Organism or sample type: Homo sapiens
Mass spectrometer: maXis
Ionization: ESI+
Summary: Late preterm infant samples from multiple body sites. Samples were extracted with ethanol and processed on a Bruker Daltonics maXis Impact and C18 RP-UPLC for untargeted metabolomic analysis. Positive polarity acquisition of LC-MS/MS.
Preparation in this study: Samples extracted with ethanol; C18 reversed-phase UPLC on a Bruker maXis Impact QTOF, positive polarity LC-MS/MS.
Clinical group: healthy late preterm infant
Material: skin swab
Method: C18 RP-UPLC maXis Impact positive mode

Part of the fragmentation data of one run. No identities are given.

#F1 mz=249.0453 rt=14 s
147.0139 999
119.0193 751
161.0286 504
129.0042 467
143.0186 398
173.0293 362
137.0290 301
131.0188 294
101.0085 279
155.0184 249
149.0281 214
113.0080 161
165.0257 150
159.0140 115
185.0304 108
174.0292 106
148.0167 105
177.0238 105
171.0141 93
120.0180 92
189.0232 91
132.0205 87
102.0071 86
139.0270 82
162.0303 75
144.0207 72
138.0270 66
163.0282 66

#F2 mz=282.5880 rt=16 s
173.0289 999
161.0290 519
185.0288 453
203.0409 449
155.0186 443
192.0544 382
143.0189 293
127.0375 273
147.0383 220
153.0385 202
175.0276 194
174.0343 182
183.0502 176
221.0498 158
85.0292 148
138.0350 147
191.0412 143
245.0482 143
97.0294 142
167.0189 129
123.0285 129
162.0393 129
149.0281 124
131.0201 112
145.0487 112
119.0195 106
204.0421 101
263.0617 95

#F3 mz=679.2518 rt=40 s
365.1368 999
337.1048 443
366.1407 222
338.1100 116
367.1443 41

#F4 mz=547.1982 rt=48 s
337.1046 999
338.1084 217
233.0793 167

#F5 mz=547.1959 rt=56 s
337.1049 999
338.1091 198
233.0779 136

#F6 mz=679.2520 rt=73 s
365.1353 999
337.1056 555
366.1394 222
338.1094 90

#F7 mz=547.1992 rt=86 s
337.1056 999
338.1090 244
233.0784 114
339.1151 38

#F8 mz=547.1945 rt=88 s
337.1063 999
338.1074 240
233.0786 106
339.1082 33

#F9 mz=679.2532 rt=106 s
365.1373 999
337.1056 459
366.1407 177
338.1091 124

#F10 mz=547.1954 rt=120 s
337.1062 999
338.1070 221
233.0792 133

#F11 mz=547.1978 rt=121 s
337.1052 999
338.1087 209
233.0787 120

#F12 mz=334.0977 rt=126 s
149.0605 999
105.0345 189
150.0629 82

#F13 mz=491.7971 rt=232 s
133.0872 999
177.1158 595
149.0629 439
301.1025 358
89.0612 349
151.0470 330
385.0568 274
489.2721 262

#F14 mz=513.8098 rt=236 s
89.0605 999
133.0932 689
177.1133 563
144.0785 505
139.1124 453
511.2896 436

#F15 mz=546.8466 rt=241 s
337.1080 999
338.1122 124
233.0809 100

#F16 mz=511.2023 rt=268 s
511.2004 999
509.3127 126
509.2838 85
309.1538 50
508.2768 45
337.1049 40
185.0443 40
508.3157 37
334.1247 34
509.2121 34
310.1565 33
311.1562 32

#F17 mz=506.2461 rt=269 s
309.1519 999
310.1582 199
267.1064 131
137.0635 130
162.0702 106
215.0265 82
185.0977 77
161.0619 75
149.0621 69
235.0843 62
147.1150 59
311.1534 58
249.1297 54
227.1317 53
107.0552 52
337.1070 51

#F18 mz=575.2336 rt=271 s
337.1088 999
261.1139 361
338.1134 248
365.1406 106
262.1162 65

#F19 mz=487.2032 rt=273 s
325.1487 999
326.1530 325
177.0598 219
107.0514 206
133.0670 188
178.0640 141
179.0726 131
485.2416 130
245.0841 104
153.0580 94
271.1028 92
147.0823 68
161.0983 67
283.1014 66
215.0222 63
191.0742 59
261.1092 52
263.0851 52
293.1221 46

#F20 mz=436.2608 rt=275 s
433.2610 999
213.1163 496
197.0152 444
319.1612 442
231.1245 415
434.2334 383
135.0835 358
335.1855 337
434.2728 331
228.1375 310
189.1147 294
227.1295 283
133.1017 269
215.0287 259
135.0441 253
383.2037 240
149.0601 237
245.1442 234
165.0991 205

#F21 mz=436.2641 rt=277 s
227.1308 999
213.1157 911
401.2207 686
436.2666 650
189.1138 643
245.1416 636
125.0983 497
231.1252 496
433.2555 464
383.2127 381
319.1563 364
175.0983 313
228.1353 280
417.2678 234
190.1182 217
157.0865 207
83.0868 182
335.1879 182
111.0808 179
171.1026 174
139.0773 157
214.1253 144
434.2725 139
215.0264 137
245.0722 136

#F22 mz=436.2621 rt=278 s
231.1252 999
213.1125 973
319.1557 971
227.1323 901
245.1433 740
125.0967 637
401.2207 472
189.1133 389
157.0863 381
175.0990 315
433.2198 312
433.2610 263
434.2226 229
417.2716 227
434.2696 221
383.2162 195
97.1014 160
228.1321 155
377.2074 153
417.2325 152
111.0828 145
171.1041 136
126.1050 130

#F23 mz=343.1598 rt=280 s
163.0778 999
105.0339 962
287.1226 191
269.1136 123
164.0800 110
181.0539 107
106.0388 100
163.0516 63
271.1271 59
149.0598 52
95.0511 51
93.0724 49

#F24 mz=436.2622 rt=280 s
433.2643 999
227.1321 844
417.2704 645
213.1145 639
401.2228 563
319.1559 506
189.1106 462
111.0838 405
125.0983 402
433.2283 392
387.2101 386
434.2654 376
434.2284 332
228.1371 319
377.1994 307
175.0952 304
335.1888 272
369.1959 272
383.2127 266
231.1274 253
320.1630 250
139.0822 240

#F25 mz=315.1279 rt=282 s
149.0621 999
105.0353 326
295.1371 138
150.0650 91
225.0598 49
296.1412 39
109.1037 31

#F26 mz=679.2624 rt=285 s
365.1424 999
337.1105 522
366.1458 219
353.2360 176
387.2098 144
338.1110 137
369.2029 63
367.1495 60
365.1930 52
351.2165 31

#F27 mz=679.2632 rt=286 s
365.1414 999
337.1091 454
366.1454 216
338.1143 106
387.2088 74
353.2341 74
369.2014 58
351.2171 33

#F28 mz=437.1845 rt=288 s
435.1692 999
435.2767 540
435.2464 420
377.1636 222
228.1331 210
227.1342 202
246.1476 200
235.1345 182
245.1431 147
189.1143 147
125.0954 139
398.2346 133
437.1847 124
97.1044 109
175.1147 82
245.0762 80
434.2636 77
229.1377 77
153.0934 68
190.1172 65
135.0818 65
172.1134 63
171.1077 61
317.1446 61
247.1512 58
215.0287 54
98.1070 49

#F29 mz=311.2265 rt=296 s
149.0617 999
105.0359 465
107.0887 122
121.1059 76
151.1152 65
293.2129 65
95.0524 56
137.0994 54
149.1031 52
135.0824 52
133.1079 47
139.1154 46
161.0981 44
163.1111 43
157.1041 38
125.0971 38
215.0262 37
83.0888 36

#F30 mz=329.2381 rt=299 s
149.0633 999
105.0349 215
293.2143 131
211.1368 91
157.1245 80
139.1159 75
193.1264 72
121.1051 61
150.0632 59
109.1025 56
163.1137 46
93.0720 41
151.1158 40
125.0972 39
147.1167 38
275.2049 38
149.0978 38
97.1030 36
95.0878 36
133.1000 31
95.0516 31
135.1193 30
